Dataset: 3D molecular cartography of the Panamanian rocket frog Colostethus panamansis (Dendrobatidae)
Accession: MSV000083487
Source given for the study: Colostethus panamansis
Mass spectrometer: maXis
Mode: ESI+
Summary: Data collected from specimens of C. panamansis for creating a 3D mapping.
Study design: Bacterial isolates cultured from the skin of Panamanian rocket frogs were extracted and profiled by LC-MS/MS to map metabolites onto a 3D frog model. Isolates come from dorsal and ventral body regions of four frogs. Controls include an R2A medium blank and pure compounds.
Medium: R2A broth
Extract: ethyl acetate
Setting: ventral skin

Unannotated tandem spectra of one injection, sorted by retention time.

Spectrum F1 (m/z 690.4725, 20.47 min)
m/z 108.0894 y 0.04 / m/z 121.0974 y 0.04 / m/z 135.1670 y 0.05 / m/z 151.0808 y 0.04 / m/z 222.2277 y 0.04 / m/z 237.2199 y 0.20 / m/z 280.2619 y 0.12 / m/z 311.2590 y 0.11 / m/z 324.0366 y 0.04 / m/z 327.3293 y 0.04 / m/z 547.4719 y 0.79 / m/z 548.4744 y 0.29 / m/z 549.4873 y 1.00 / m/z 550.4876 y 0.31

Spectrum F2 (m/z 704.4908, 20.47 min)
m/z 302.0722 y 0.12 / m/z 313.2782 y 0.08 / m/z 320.9505 y 0.07 / m/z 325.2766 y 0.20 / m/z 397.1104 y 0.07 / m/z 418.8080 y 0.08 / m/z 448.7117 y 0.09 / m/z 455.2804 y 0.08 / m/z 563.5048 y 1.00 / m/z 564.5084 y 0.40 / m/z 565.5191 y 0.12 / m/z 621.9970 y 0.07 / m/z 624.0666 y 0.07 / m/z 682.7427 y 0.07

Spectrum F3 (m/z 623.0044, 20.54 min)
m/z 269.9394 y 0.05 / m/z 289.9390 y 0.07 / m/z 291.9384 y 0.07 / m/z 331.9506 y 0.11 / m/z 351.9561 y 0.09 / m/z 393.9694 y 0.23 / m/z 413.9765 y 0.17 / m/z 415.9720 y 0.12 / m/z 455.9854 y 0.23 / m/z 475.9946 y 0.16 / m/z 477.9883 y 0.41 / m/z 540.0062 y 1.00 / m/z 541.0045 y 0.07 / m/z 558.0173 y 0.29

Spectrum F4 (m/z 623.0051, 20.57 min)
m/z 125.9925 y 0.07 / m/z 290.9279 y 0.08 / m/z 331.9519 y 0.13 / m/z 351.9572 y 0.09 / m/z 393.9688 y 0.26 / m/z 413.9745 y 0.11 / m/z 415.9727 y 0.17 / m/z 455.9868 y 0.17 / m/z 457.9816 y 0.08 / m/z 475.9930 y 0.23 / m/z 477.9899 y 0.39 / m/z 540.0057 y 1.00 / m/z 541.0091 y 0.09 / m/z 558.0138 y 0.31

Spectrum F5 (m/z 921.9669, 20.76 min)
m/z 309.6700 y 1.00 / m/z 336.0636 y 0.96 / m/z 443.2443 y 0.79 / m/z 470.8471 y 0.70 / m/z 481.2154 y 0.93 / m/z 523.7604 y 0.76 / m/z 529.1239 y 0.98 / m/z 642.8525 y 0.73 / m/z 650.8537 y 0.83 / m/z 693.5298 y 0.85 / m/z 700.6801 y 0.84 / m/z 819.5926 y 0.78 / m/z 820.6108 y 0.82 / m/z 879.1671 y 0.81

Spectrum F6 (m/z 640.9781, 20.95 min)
m/z 192.1009 y 0.27 / m/z 325.1310 y 0.28 / m/z 325.9335 y 0.31 / m/z 402.8522 y 0.23 / m/z 475.9895 y 0.25 / m/z 492.6792 y 0.25 / m/z 506.6936 y 0.24 / m/z 516.7683 y 0.28 / m/z 518.0076 y 0.23 / m/z 530.2769 y 0.28 / m/z 542.6771 y 0.25 / m/z 602.0269 y 1.00 / m/z 617.7678 y 0.28 / m/z 623.9013 y 0.26
